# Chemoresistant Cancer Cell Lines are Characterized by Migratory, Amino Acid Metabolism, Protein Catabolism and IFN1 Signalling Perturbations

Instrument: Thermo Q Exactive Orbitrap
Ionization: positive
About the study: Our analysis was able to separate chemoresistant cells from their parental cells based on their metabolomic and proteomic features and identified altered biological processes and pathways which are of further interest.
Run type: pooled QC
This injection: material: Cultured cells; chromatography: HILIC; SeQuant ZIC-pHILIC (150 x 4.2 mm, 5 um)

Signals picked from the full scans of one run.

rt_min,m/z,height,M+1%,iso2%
3.62,447.310,1.8e6,-,-
3.62,391.343,1.2e6,-,-
3.63,288.253,4.1e6,-,-
3.63,691.537,1.5e6,-,-
3.63,276.126,1.2e6,-,-
3.63,219.174,9.6e5,-,-
3.63,698.610,9.4e5,-,-
3.65,272.186,4.0e6,25,-
3.65,255.159,2.4e6,-,-
3.65,372.274,1.1e6,-,-
3.65,294.152,1.0e6,-,-
3.66,631.515,1.1e6,-,-
3.66,123.964,1.0e6,-,-
3.66,308.243,9.2e5,-,-
3.66,816.640,8.8e5,-,-
3.68,748.610,2.2e6,-,-
3.68,144.970,1.8e6,-,-
3.68,775.603,1.5e6,-,-
3.68,360.347,1.1e6,-,-
3.68,572.470,9.9e5,-,-
3.68,322.828,9.9e5,-,-
3.68,322.867,9.3e5,-,-
3.68,503.715,8.5e5,-,-
3.69,381.298,4.4e6,26,-
3.69,239.128,3.5e6,-,-
3.69,331.205,2.9e6,-,-
3.69,800.614,1.8e6,-,-
3.69,689.579,9.6e5,-,-
3.69,682.573,9.2e5,-,-
3.69,550.386,8.9e5,-,-
3.71,228.196,4.2e6,-,-
3.71,480.310,2.0e6,-,-
3.71,595.640,1.8e6,-,-
3.71,517.331,1.3e6,-,-
3.71,265.180,1.2e6,-,-
3.71,793.592,9.9e5,-,-
3.71,235.925,9.7e5,-,-
3.71,331.249,9.5e5,-,-
3.71,388.338,8.9e5,-,-
3.72,434.339,2.5e6,-,-
3.72,144.994,2.0e6,-,-
3.72,679.567,1.8e6,-,-
3.72,272.132,1.5e6,-,-
3.72,204.123,1.2e6,-,-
3.74,163.075,2.3e6,-,-
3.74,144.964,1.8e6,-,-
3.74,412.342,1.6e6,-,-
3.74,225.149,1.4e6,-,-
3.74,85.026,1.2e6,-,-
3.74,158.154,1.0e6,-,-
3.75,480.345,1.6e6,-,-
3.75,466.329,1.2e6,-,-
3.77,494.325,2.1e6,-,-
3.77,440.373,2.1e6,-,-
3.77,420.332,1.2e6,-,-
3.77,600.467,9.9e5,-,-
3.77,87.176,8.9e5,-,-
3.78,403.305,1.7e6,-,-
3.78,510.392,1.4e6,-,-
3.78,414.358,1.3e6,-,-
3.80,436.354,1.2e6,-,-
3.80,85.029,1.1e6,-,-
3.80,132.102,8.5e5,-,-
3.81,151.097,3.6e6,-,-
3.81,562.449,1.5e6,-,-
3.81,412.782,1.2e6,-,-
3.81,217.107,1.1e6,-,-
3.81,133.086,1.1e6,-,-
3.83,380.164,4.1e6,-,-
3.83,402.348,3.8e6,-,-
3.83,144.998,1.8e6,-,-
3.83,338.105,1.7e6,-,-
3.83,498.346,8.6e5,-,-
3.84,114.037,3.2e6,-,-
3.84,91.052,1.5e6,-,-
3.84,564.360,1.3e6,-,-
3.84,204.105,1.3e6,-,-
3.84,682.572,9.7e5,-,-
3.84,502.291,9.1e5,-,-
3.86,144.970,2.0e6,-,-
3.86,189.069,1.4e6,-,-
3.86,691.186,1.2e6,-,-
3.86,373.062,1.2e6,-,-
3.86,787.678,9.7e5,-,-
3.86,213.099,8.5e5,-,-
3.86,482.326,8.5e5,-,-
3.87,91.055,3.8e6,-,-
3.87,686.231,2.8e6,38,-
3.87,307.111,1.8e6,-,-
3.87,87.511,1.6e6,-,-
3.87,435.342,1.0e6,-,-
3.87,144.937,9.3e5,-,-
3.89,251.185,2.2e6,-,-
3.89,147.978,1.2e6,-,-
3.89,228.123,1.0e6,-,-
3.89,324.866,9.5e5,-,-
3.89,450.355,8.4e5,-,-
3.89,770.675,8.2e5,-,-
3.90,149.060,3.2e6,-,-
3.90,774.602,2.0e6,-,-
3.90,396.311,1.4e6,-,-
3.90,642.602,1.2e6,-,-
3.90,468.308,1.1e6,-,-
3.90,163.133,1.1e6,-,-
3.90,811.669,9.3e5,-,-
3.92,211.097,3.7e6,-,-
3.92,87.400,3.0e6,-,-
3.92,508.377,1.8e6,-,-
3.92,438.297,1.4e6,-,-
3.92,290.269,1.1e6,-,-
3.92,714.540,9.6e5,-,-
3.92,235.926,8.8e5,-,-
3.92,740.613,8.3e5,-,-
3.93,482.360,2.9e6,-,-
3.93,145.002,1.8e6,-,-
3.93,87.511,1.4e6,-,-
3.93,520.337,1.4e6,-,-
3.93,216.196,9.2e5,-,-
3.95,766.575,1.0e6,-,-
3.95,797.623,9.6e5,-,-
3.95,192.138,8.9e5,-,-
3.96,769.592,9.9e5,-,-
3.96,676.545,9.1e5,-,-
3.96,444.332,8.7e5,-,-
3.98,370.295,4.1e6,-,-
3.98,144.994,2.4e6,-,-
4.00,410.326,5.1e6,-,-
4.00,374.318,1.3e6,-,-
4.00,529.426,8.8e5,-,-
4.01,560.460,5.1e6,21,-
4.01,531.427,8.9e5,-,-
4.03,774.639,1.0e6,-,-
4.03,780.550,8.5e5,-,-
4.04,357.279,1.2e6,-,-
4.06,476.307,1.6e6,-,-
4.06,551.451,1.2e6,-,-
4.06,584.470,8.1e5,-,-
4.07,226.180,3.1e6,-,-
4.07,431.337,1.5e6,-,-
4.07,589.494,1.0e6,-,-
4.07,818.602,8.6e5,-,-
4.09,416.779,1.4e6,-,-
4.10,744.587,2.4e6,-,-
4.10,432.281,2.1e6,-,-
4.10,411.330,1.7e6,-,-
4.10,447.347,1.0e6,-,-
4.12,413.307,3.8e6,28,-
4.12,288.290,1.9e6,-,-
4.12,371.298,1.0e6,-,-
4.13,752.557,1.1e6,-,-
4.13,331.109,9.4e5,-,-
4.15,344.279,3.9e6,28,-
4.15,388.254,3.1e6,-,-
4.15,429.338,1.6e6,-,-
4.15,412.310,1.1e6,-,-
4.15,309.113,1.0e6,-,-
4.15,503.714,8.8e5,-,-
4.16,448.344,3.5e6,-,-
4.16,343.296,1.2e6,-,-
4.18,412.782,1.3e6,-,-
4.18,87.511,9.4e5,-,-
4.18,168.146,9.4e5,-,-
4.18,508.706,8.4e5,-,-
4.19,374.749,1.0e6,-,-
4.19,816.640,8.8e5,-,-
4.19,584.470,8.5e5,-,-
4.19,769.593,8.3e5,-,-
4.21,400.244,1.7e6,-,-
4.22,697.540,2.2e6,-,-
4.22,186.157,1.4e6,-,-
4.22,544.476,1.2e6,-,-
4.24,588.491,4.4e6,-,-
4.25,523.417,1.6e6,-,-
4.27,344.228,3.7e6,-,-
4.30,87.400,1.9e6,-,-
4.30,135.102,9.8e5,-,-
4.31,149.133,3.1e6,-,-
4.31,221.194,1.2e6,-,-
4.31,370.753,8.8e5,-,-
4.31,505.712,8.3e5,-,-
4.33,530.423,2.4e6,-,-
4.33,145.002,1.4e6,-,-
4.33,682.573,1.0e6,-,-
4.33,144.959,1.0e6,-,-
4.33,541.428,9.5e5,-,-
4.34,327.847,1.6e6,-,-
4.36,230.175,1.2e6,-,-
4.37,259.220,4.7e6,-,-
4.37,144.967,1.1e6,-,-
4.39,144.992,1.8e6,-,-
4.39,510.137,1.4e6,-,-
4.39,194.097,9.6e5,-,-
4.40,144.994,2.2e6,-,-
4.40,87.511,9.0e5,-,-
4.42,233.138,3.0e6,-,-
4.42,250.165,2.2e6,-,-
4.42,215.128,1.7e6,-,-
4.42,614.518,9.5e5,-,-
4.42,283.175,8.3e5,-,-
4.42,145.029,8.2e5,-,-
